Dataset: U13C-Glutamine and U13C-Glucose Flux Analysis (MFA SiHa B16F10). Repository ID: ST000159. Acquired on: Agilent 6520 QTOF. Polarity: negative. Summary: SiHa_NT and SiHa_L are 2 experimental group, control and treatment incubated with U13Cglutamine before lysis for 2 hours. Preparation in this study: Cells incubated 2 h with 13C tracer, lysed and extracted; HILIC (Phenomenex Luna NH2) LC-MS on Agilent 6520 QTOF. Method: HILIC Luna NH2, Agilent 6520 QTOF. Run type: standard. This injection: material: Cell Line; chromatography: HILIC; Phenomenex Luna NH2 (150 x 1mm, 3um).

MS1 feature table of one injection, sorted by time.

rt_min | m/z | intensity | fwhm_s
20.90 | 390.252 | 1.3e3 | 104
20.90 | 192.069 | 1.1e3 | 36
20.90 | 400.860 | 1.0e3 | 19
20.90 | 276.884 | 9.8e2 | 9
20.90 | 318.150 | 8.0e2 | 19
20.90 | 217.102 | 7.9e2 | 19
20.91 | 379.908 | 1.1e3 | 45
20.91 | 254.954 | 7.2e2 | 10
20.93 | 597.815 | 1.2e3 | 57
20.93 | 492.802 | 9.2e2 | 34
20.96 | 434.298 | 9.4e2 | 5
20.96 | 193.059 | 7.7e2 | 6
20.96 | 654.755 | 7.5e2 | 12
20.98 | 404.236 | 8.2e2 | 13
20.98 | 477.297 | 8.1e2 | 16
20.98 | 598.819 | 7.2e2 | 5
21.00 | 285.048 | 1.0e3 | 74
21.00 | 377.186 | 8.1e2 | 14
21.01 | 560.803 | 1.6e3 | 10
21.01 | 271.095 | 7.7e2 | 12
21.01 | 361.192 | 7.7e2 | 32
21.03 | 516.801 | 1.2e3 | 19
21.03 | 276.879 | 9.9e2 | 15
21.05 | 275.108 | 1.2e3 | 30
21.05 | 726.788 | 7.7e2 | 64
21.05 | 376.861 | 7.5e2 | 39
21.06 | 733.766 | 8.8e2 | 57
21.06 | 508.813 | 7.9e2 | 77
21.06 | 475.036 | 7.5e2 | 15
21.08 | 233.047 | 1.1e3 | 4
21.08 | 432.836 | 1.1e3 | 6
21.08 | 492.799 | 9.7e2 | 16
21.08 | 254.957 | 8.3e2 | 7
21.08 | 217.101 | 8.0e2 | 31
21.10 | 475.305 | 1.4e3 | 65
21.10 | 285.098 | 9.6e2 | 36
21.10 | 351.860 | 8.0e2 | 10
21.13 | 593.780 | 1.0e3 | 111
21.13 | 312.990 | 9.4e2 | 12
21.13 | 235.110 | 7.4e2 | 14
21.15 | 551.817 | 1.3e3 | 30
21.15 | 177.036 | 1.2e3 | 31
21.15 | 672.753 | 9.9e2 | 80
21.15 | 198.951 | 7.8e2 | 15
21.16 | 404.231 | 9.4e2 | 15
21.16 | 319.888 | 8.8e2 | 74
21.16 | 191.018 | 7.8e2 | 7
21.18 | 637.786 | 1.5e3 | 78
21.18 | 137.937 | 1.4e3 | 130
21.18 | 254.906 | 1.1e3 | 27
21.18 | 442.015 | 1.0e3 | 25
21.18 | 614.784 | 9.9e2 | 92
21.18 | 762.766 | 8.0e2 | 36
21.20 | 550.769 | 1.3e3 | 160
21.20 | 252.925 | 7.4e2 | 20
21.21 | 233.043 | 9.6e2 | 8
21.21 | 318.147 | 8.4e2 | 13
21.23 | 208.071 | 1.2e3 | 20
21.25 | 674.792 | 8.8e2 | 10
21.26 | 492.804 | 1.1e3 | 24
21.28 | 255.232 | 1.2e3 | 13
21.28 | 270.885 | 1.1e3 | 20
21.30 | 174.059 | 1.7e3 | 109
21.30 | 265.001 | 1.0e3 | 25
21.30 | 459.834 | 9.7e2 | 6
21.30 | 417.870 | 9.0e2 | 35
21.30 | 607.382 | 8.4e2 | 31
21.30 | 276.927 | 7.7e2 | 17
21.30 | 489.295 | 7.5e2 | 35
21.31 | 152.927 | 7.6e2 | 12
21.31 | 373.864 | 7.6e2 | 19
21.31 | 361.186 | 7.3e2 | 12
21.33 | 157.124 | 9.7e2 | 40
21.33 | 404.233 | 8.4e2 | 50
21.35 | 339.897 | 1.7e3 | 93
21.35 | 186.974 | 1.5e3 | 13
21.35 | 551.811 | 1.3e3 | 9
21.35 | 544.845 | 1.1e3 | 28
21.35 | 143.107 | 9.0e2 | 38
21.35 | 562.823 | 8.4e2 | 14
21.35 | 778.772 | 8.1e2 | 30
21.35 | 271.095 | 8.0e2 | 11
21.35 | 463.281 | 7.8e2 | 16
21.35 | 603.817 | 7.3e2 | 36
21.36 | 400.863 | 1.2e3 | 34
21.36 | 593.775 | 9.8e2 | 9
21.36 | 288.908 | 9.3e2 | 14
21.36 | 196.988 | 7.2e2 | 11
21.40 | 478.839 | 1.5e3 | 130
21.40 | 475.299 | 1.1e3 | 11
21.40 | 276.880 | 1.0e3 | 25
21.41 | 1176.236 | 1.5e3 | 8
21.41 | 1030.012 | 1.4e3 | 11
21.41 | 283.263 | 1.0e3 | 10
21.41 | 598.820 | 9.2e2 | 35
21.43 | 734.768 | 1.5e3 | 109
21.43 | 428.835 | 1.2e3 | 22
21.43 | 176.974 | 1.1e3 | 23
21.43 | 141.016 | 1.1e3 | 13
21.43 | 157.123 | 8.7e2 | 65
21.45 | 275.881 | 1.3e3 | 42
21.45 | 312.985 | 1.0e3 | 33
21.45 | 699.790 | 9.6e2 | 9
21.45 | 654.751 | 7.9e2 | 7
21.45 | 812.746 | 7.7e2 | 45
21.46 | 120.039 | 1.4e3 | 7
21.46 | 736.766 | 8.0e2 | 41
21.48 | 98.952 | 1.2e3 | 11
21.48 | 699.796 | 1.2e3 | 47
21.48 | 597.811 | 1.1e3 | 7
21.48 | 672.750 | 9.9e2 | 20
21.50 | 435.281 | 1.1e3 | 63
21.51 | 134.971 | 1.5e3 | 22
21.51 | 435.277 | 1.1e3 | 16
21.51 | 544.839 | 9.2e2 | 10
21.51 | 261.126 | 8.8e2 | 11
21.53 | 423.277 | 1.2e3 | 6
21.53 | 198.954 | 9.0e2 | 28
21.53 | 276.878 | 8.9e2 | 7
21.55 | 428.838 | 1.2e3 | 47
21.55 | 155.060 | 1.2e3 | 114
21.55 | 288.913 | 9.1e2 | 10
21.55 | 254.956 | 8.9e2 | 40
21.55 | 604.813 | 8.8e2 | 43
21.55 | 742.756 | 7.7e2 | 41
21.56 | 361.190 | 7.6e2 | 34
21.58 | 432.832 | 1.3e3 | 28
21.58 | 448.270 | 8.5e2 | 60
21.60 | 379.910 | 1.2e3 | 22
21.60 | 459.304 | 1.1e3 | 8
21.60 | 631.793 | 7.3e2 | 41
21.60 | 674.786 | 7.3e2 | 12
21.61 | 597.819 | 1.3e3 | 57
21.61 | 210.926 | 1.2e3 | 20
21.61 | 581.815 | 1.2e3 | 90
21.61 | 318.149 | 9.2e2 | 14
21.61 | 176.979 | 9.1e2 | 11
21.61 | 196.994 | 7.8e2 | 38
21.63 | 423.271 | 1.1e3 | 7
21.63 | 253.020 | 1.1e3 | 11
21.63 | 198.957 | 8.4e2 | 9
21.63 | 804.773 | 7.5e2 | 13
21.63 | 422.861 | 7.3e2 | 38
21.65 | 630.795 | 1.3e3 | 77
21.65 | 492.799 | 9.0e2 | 36
21.66 | 438.887 | 7.7e2 | 23
21.66 | 320.888 | 7.2e2 | 9
21.68 | 613.786 | 1.3e3 | 203
21.68 | 691.974 | 1.1e3 | 6
21.68 | 997.013 | 7.9e2 | 52
21.70 | 192.910 | 1.4e3 | 92
21.70 | 759.770 | 1.1e3 | 73
21.70 | 285.047 | 1.1e3 | 15
21.70 | 432.267 | 1.0e3 | 5
21.70 | 141.015 | 9.2e2 | 5
21.70 | 444.954 | 8.0e2 | 59
21.71 | 672.757 | 9.9e2 | 17
21.71 | 406.249 | 9.7e2 | 32
21.71 | 664.781 | 8.0e2 | 40
21.73 | 423.276 | 9.9e2 | 7
21.73 | 217.101 | 9.4e2 | 26
21.75 | 159.892 | 8.4e2 | 21
21.75 | 235.112 | 8.1e2 | 35
21.75 | 742.760 | 7.6e2 | 22
21.75 | 261.127 | 7.3e2 | 40
21.76 | 621.825 | 1.5e3 | 65
21.76 | 434.292 | 1.1e3 | 50
21.76 | 593.776 | 9.5e2 | 18
21.76 | 152.929 | 8.2e2 | 13
21.78 | 264.006 | 1.2e3 | 12
21.78 | 698.757 | 9.2e2 | 49
21.78 | 804.765 | 8.9e2 | 82
21.80 | 275.883 | 1.3e3 | 28
21.80 | 516.821 | 1.1e3 | 7
21.80 | 559.810 | 1.1e3 | 28
21.80 | 459.310 | 1.1e3 | 14
21.80 | 376.859 | 9.7e2 | 33
21.80 | 318.146 | 8.8e2 | 18
21.81 | 459.833 | 1.2e3 | 13
21.81 | 672.759 | 1.1e3 | 7
21.81 | 561.814 | 1.0e3 | 43
21.83 | 416.269 | 1.3e3 | 58
21.83 | 155.060 | 1.3e3 | 12
21.83 | 491.802 | 1.0e3 | 142
21.83 | 423.275 | 9.8e2 | 64
21.83 | 340.980 | 7.6e2 | 44
21.83 | 648.809 | 7.4e2 | 62
21.85 | 192.068 | 1.1e3 | 27
21.85 | 522.844 | 7.7e2 | 8
21.86 | 432.263 | 1.2e3 | 62
21.86 | 492.807 | 9.7e2 | 7
21.86 | 168.963 | 9.5e2 | 37
21.86 | 340.895 | 8.9e2 | 30
21.86 | 318.151 | 8.1e2 | 19
21.88 | 177.038 | 8.9e2 | 13
21.90 | 475.035 | 8.3e2 | 14
21.93 | 134.971 | 1.2e3 | 43
21.93 | 461.290 | 1.1e3 | 71
21.93 | 561.822 | 1.1e3 | 7
21.93 | 361.192 | 7.9e2 | 45
21.93 | 295.892 | 7.5e2 | 24
21.95 | 459.305 | 1.0e3 | 10
21.95 | 254.958 | 8.1e2 | 4
21.96 | 432.833 | 1.3e3 | 75
21.96 | 376.855 | 8.4e2 | 13
21.98 | 233.048 | 1.3e3 | 9
21.98 | 434.971 | 1.1e3 | 50
21.98 | 491.808 | 1.0e3 | 10
22.00 | 208.068 | 8.9e2 | 11
22.00 | 146.028 | 8.3e2 | 25
22.00 | 654.766 | 7.9e2 | 21
22.01 | 475.303 | 1.4e3 | 42
22.01 | 317.892 | 1.1e3 | 71
22.01 | 733.773 | 9.4e2 | 29
22.01 | 285.098 | 8.7e2 | 39
22.01 | 406.244 | 8.4e2 | 7
22.01 | 248.976 | 7.7e2 | 10
22.03 | 691.973 | 1.7e3 | 6
22.03 | 255.233 | 1.5e3 | 21
22.03 | 254.903 | 1.4e3 | 12
22.03 | 459.828 | 1.3e3 | 53
22.03 | 516.851 | 1.2e3 | 23
22.03 | 283.265 | 9.5e2 | 13
22.03 | 177.038 | 8.3e2 | 4
22.05 | 264.008 | 1.3e3 | 20
22.06 | 275.106 | 1.4e3 | 31
22.06 | 598.819 | 1.1e3 | 54
22.06 | 664.786 | 7.4e2 | 6
22.08 | 276.930 | 9.2e2 | 25
22.08 | 434.295 | 8.9e2 | 15
22.10 | 521.847 | 1.3e3 | 82
22.10 | 277.120 | 7.9e2 | 33
22.10 | 709.777 | 7.5e2 | 30
22.11 | 762.763 | 9.8e2 | 55
22.11 | 641.784 | 9.4e2 | 26
22.11 | 576.822 | 8.7e2 | 39
22.11 | 255.236 | 7.3e2 | 8
22.13 | 235.109 | 1.0e3 | 27
22.15 | 150.936 | 1.3e3 | 12
22.15 | 248.971 | 1.0e3 | 12
22.15 | 381.905 | 8.6e2 | 54
22.15 | 543.845 | 7.8e2 | 25
22.16 | 726.791 | 1.1e3 | 37
22.16 | 340.895 | 1.0e3 | 13
22.16 | 448.268 | 7.5e2 | 21
22.16 | 582.814 | 7.3e2 | 32
22.18 | 684.788 | 1.2e3 | 57
22.18 | 176.979 | 1.0e3 | 20
22.21 | 561.812 | 1.2e3 | 24
22.21 | 317.891 | 1.0e3 | 15
22.21 | 674.788 | 9.3e2 | 8
22.21 | 461.283 | 7.6e2 | 9
22.23 | 276.880 | 1.2e3 | 50
22.25 | 516.799 | 1.6e3 | 23
22.25 | 717.758 | 8.1e2 | 26
22.25 | 361.187 | 7.4e2 | 11
22.26 | 177.041 | 1.1e3 | 24
22.26 | 538.805 | 8.0e2 | 27
22.28 | 559.813 | 1.0e3 | 11
22.28 | 708.775 | 9.3e2 | 112
22.28 | 741.763 | 8.8e2 | 95
22.28 | 320.884 | 8.0e2 | 9
22.28 | 191.023 | 7.3e2 | 22
22.30 | 138.936 | 1.2e3 | 34
22.30 | 233.045 | 1.2e3 | 28
22.30 | 271.097 | 9.2e2 | 13
22.30 | 196.991 | 9.1e2 | 4
22.30 | 459.309 | 8.6e2 | 15
22.31 | 406.248 | 9.0e2 | 20
22.31 | 743.756 | 8.0e2 | 48
22.31 | 381.901 | 7.4e2 | 8
22.33 | 551.818 | 1.4e3 | 59
22.33 | 680.795 | 9.4e2 | 90
22.33 | 248.976 | 7.9e2 | 4
22.35 | 276.929 | 1.0e3 | 11
22.35 | 562.833 | 8.5e2 | 23
22.35 | 265.004 | 7.8e2 | 21
22.35 | 347.214 | 7.3e2 | 17
22.36 | 285.050 | 1.4e3 | 37
22.36 | 630.796 | 1.2e3 | 66
22.36 | 614.785 | 9.5e2 | 46
22.36 | 351.862 | 9.2e2 | 93
22.36 | 208.070 | 9.1e2 | 21
22.36 | 318.151 | 7.3e2 | 5
22.38 | 561.805 | 1.1e3 | 5
22.38 | 698.771 | 8.5e2 | 10
22.40 | 698.758 | 1.0e3 | 10
22.40 | 503.838 | 7.4e2 | 85
22.40 | 235.112 | 7.2e2 | 8
22.40 | 175.958 | 7.2e2 | 29
22.41 | 317.895 | 9.8e2 | 8
22.43 | 318.149 | 9.1e2 | 94
22.43 | 437.970 | 7.7e2 | 30
22.45 | 537.807 | 1.7e3 | 213
22.45 | 551.816 | 1.3e3 | 18
22.45 | 233.042 | 1.2e3 | 8
22.45 | 417.871 | 9.8e2 | 52
22.45 | 803.772 | 7.4e2 | 37
22.46 | 356.994 | 1.4e3 | 94
22.46 | 134.972 | 1.2e3 | 28
22.46 | 406.254 | 7.2e2 | 6
22.48 | 400.862 | 1.4e3 | 122
22.48 | 434.971 | 1.1e3 | 52
22.48 | 210.924 | 1.0e3 | 18
22.48 | 503.832 | 7.3e2 | 9
22.50 | 983.008 | 1.6e3 | 9
22.50 | 270.885 | 1.1e3 | 36
22.51 | 255.233 | 1.1e3 | 43
22.51 | 492.798 | 9.5e2 | 11
22.51 | 543.850 | 8.7e2 | 50
22.51 | 235.920 | 7.2e2 | 17
22.53 | 598.819 | 1.4e3 | 44
22.53 | 597.815 | 1.4e3 | 13
22.53 | 285.046 | 1.2e3 | 25
22.53 | 312.985 | 1.1e3 | 30
22.53 | 330.999 | 8.9e2 | 9
22.53 | 254.955 | 8.2e2 | 16
22.53 | 522.837 | 7.5e2 | 11
22.53 | 318.145 | 7.3e2 | 9
22.55 | 562.836 | 1.1e3 | 6
22.55 | 428.838 | 1.0e3 | 62
22.55 | 473.293 | 8.5e2 | 34
22.56 | 98.953 | 1.3e3 | 90
22.56 | 659.792 | 8.0e2 | 46
22.56 | 157.124 | 7.9e2 | 4
22.56 | 295.890 | 7.5e2 | 20
22.58 | 543.845 | 1.0e3 | 18
22.58 | 444.955 | 7.6e2 | 23
22.60 | 208.936 | 1.3e3 | 5
22.60 | 725.797 | 7.9e2 | 14
22.61 | 416.270 | 1.2e3 | 32
22.61 | 192.070 | 9.1e2 | 35
22.61 | 715.767 | 8.3e2 | 13
22.63 | 276.881 | 1.3e3 | 26
22.63 | 340.897 | 9.8e2 | 11
22.63 | 648.815 | 7.8e2 | 25
22.63 | 263.099 | 7.3e2 | 7
22.65 | 275.882 | 1.4e3 | 52
22.66 | 544.847 | 1.5e3 | 69
22.66 | 516.825 | 1.5e3 | 7
22.66 | 177.039 | 1.0e3 | 17
22.66 | 620.810 | 7.3e2 | 31
22.68 | 698.762 | 1.0e3 | 17
22.68 | 374.851 | 9.1e2 | 24
22.68 | 235.110 | 7.7e2 | 17
22.70 | 286.913 | 1.5e3 | 27
22.70 | 561.816 | 1.2e3 | 31
22.70 | 320.888 | 9.8e2 | 73
22.70 | 210.926 | 7.5e2 | 12
22.71 | 168.964 | 9.8e2 | 32
22.71 | 276.930 | 9.5e2 | 8
22.71 | 192.069 | 9.3e2 | 41
22.71 | 460.827 | 8.5e2 | 24
22.73 | 362.897 | 1.0e3 | 61
22.73 | 312.983 | 9.3e2 | 8
22.73 | 475.304 | 8.8e2 | 21
22.73 | 423.271 | 7.6e2 | 21
22.75 | 176.929 | 1.8e3 | 7
22.75 | 198.956 | 1.2e3 | 49
22.75 | 664.778 | 9.8e2 | 31
22.75 | 382.904 | 7.7e2 | 39
22.75 | 538.941 | 7.5e2 | 25
22.76 | 208.935 | 1.5e3 | 31
22.76 | 708.779 | 1.2e3 | 21
22.76 | 484.879 | 8.6e2 | 58
22.76 | 217.101 | 7.3e2 | 64
22.76 | 270.882 | 7.3e2 | 7
22.78 | 551.819 | 1.5e3 | 35
22.78 | 150.936 | 1.1e3 | 57
22.78 | 134.970 | 1.1e3 | 16
22.78 | 210.923 | 8.7e2 | 28
22.78 | 463.280 | 7.2e2 | 10
22.80 | 522.838 | 9.5e2 | 14
22.80 | 295.889 | 7.6e2 | 6
22.81 | 702.799 | 9.4e2 | 72
22.81 | 254.953 | 9.4e2 | 19
22.81 | 152.930 | 8.4e2 | 34
22.83 | 514.944 | 1.0e3 | 26
22.83 | 659.789 | 9.3e2 | 36
22.83 | 434.296 | 7.3e2 | 25
22.85 | 422.862 | 1.4e3 | 38
22.85 | 514.950 | 9.1e2 | 7
22.85 | 265.003 | 7.4e2 | 5
22.86 | 319.888 | 1.1e3 | 106
22.86 | 492.803 | 1.0e3 | 50
22.86 | 672.759 | 8.9e2 | 13
22.86 | 438.882 | 7.8e2 | 21
22.88 | 176.978 | 9.7e2 | 22
22.88 | 543.852 | 9.5e2 | 7
22.88 | 641.779 | 9.3e2 | 46
22.88 | 193.055 | 7.8e2 | 56
22.90 | 521.847 | 1.4e3 | 48
22.90 | 598.827 | 1.0e3 | 16
22.91 | 233.046 | 1.1e3 | 15
22.91 | 248.972 | 8.0e2 | 40
22.93 | 260.922 | 1.6e3 | 7
22.93 | 698.758 | 9.7e2 | 20
22.93 | 787.758 | 8.3e2 | 57
22.93 | 332.887 | 7.8e2 | 25
22.95 | 562.837 | 1.1e3 | 6
